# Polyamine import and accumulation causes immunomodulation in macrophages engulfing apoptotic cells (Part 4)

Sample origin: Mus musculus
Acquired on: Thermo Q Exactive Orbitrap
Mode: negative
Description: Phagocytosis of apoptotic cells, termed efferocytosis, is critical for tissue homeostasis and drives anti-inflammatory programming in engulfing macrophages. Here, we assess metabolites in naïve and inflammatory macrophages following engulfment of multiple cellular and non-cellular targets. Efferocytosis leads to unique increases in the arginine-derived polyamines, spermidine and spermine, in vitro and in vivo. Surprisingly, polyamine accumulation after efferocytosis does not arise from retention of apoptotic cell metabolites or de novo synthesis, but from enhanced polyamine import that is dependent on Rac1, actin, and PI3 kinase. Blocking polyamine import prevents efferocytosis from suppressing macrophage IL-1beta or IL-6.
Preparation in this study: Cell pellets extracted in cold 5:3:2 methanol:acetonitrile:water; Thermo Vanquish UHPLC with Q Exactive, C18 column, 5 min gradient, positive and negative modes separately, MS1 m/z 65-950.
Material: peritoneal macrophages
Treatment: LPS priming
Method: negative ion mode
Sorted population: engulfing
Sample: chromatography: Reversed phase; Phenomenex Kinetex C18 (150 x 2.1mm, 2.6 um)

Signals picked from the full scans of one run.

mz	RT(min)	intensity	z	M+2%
182.056	3.01	1.2e4	-	-
226.109	3.01	1.1e4	-	-
367.261	3.02	3.2e4	-	-
116.931	3.02	2.9e4	-	-
202.036	3.02	1.6e4	-	-
85.028	3.02	1.6e4	-	-
122.023	3.02	1.6e4	-	-
249.089	3.02	1.4e4	-	-
141.066	3.03	9.9e3	-	-
166.015	3.04	1.6e4	-	-
105.027	3.04	1.5e4	-	-
99.007	3.04	1.3e4	-	-
124.058	3.04	1.2e4	-	-
123.901	3.05	1.5e4	-	-
267.111	3.05	1.3e4	-	-
241.120	3.06	1.0e4	-	-
365.264	3.07	9.4e4	1	-
110.998	3.07	1.4e4	-	-
239.077	3.07	1.2e4	-	-
167.056	3.08	1.9e4	-	-
519.390	3.08	1.6e4	-	-
140.938	3.08	1.5e4	-	-
199.081	3.08	1.4e4	-	-
116.001	3.08	1.2e4	-	-
106.051	3.08	1.8e4	-	-
283.264	3.08	1.2e4	-	-
269.248	3.09	2.3e4	-	-
131.060	3.09	1.3e4	-	-
82.003	3.09	1.2e4	-	-
178.025	3.10	1.4e4	-	-
158.058	3.10	1.1e4	-	-
160.033	3.10	1.6e4	-	-
187.098	3.10	1.3e4	-	-
176.082	3.10	1.3e4	-	-
185.065	3.10	1.1e4	-	-
108.046	3.11	2.7e4	-	-
214.084	3.12	1.5e4	-	-
178.036	3.13	1.6e4	-	-
71.012	3.13	1.4e4	-	-
114.008	3.14	4.7e4	-	-
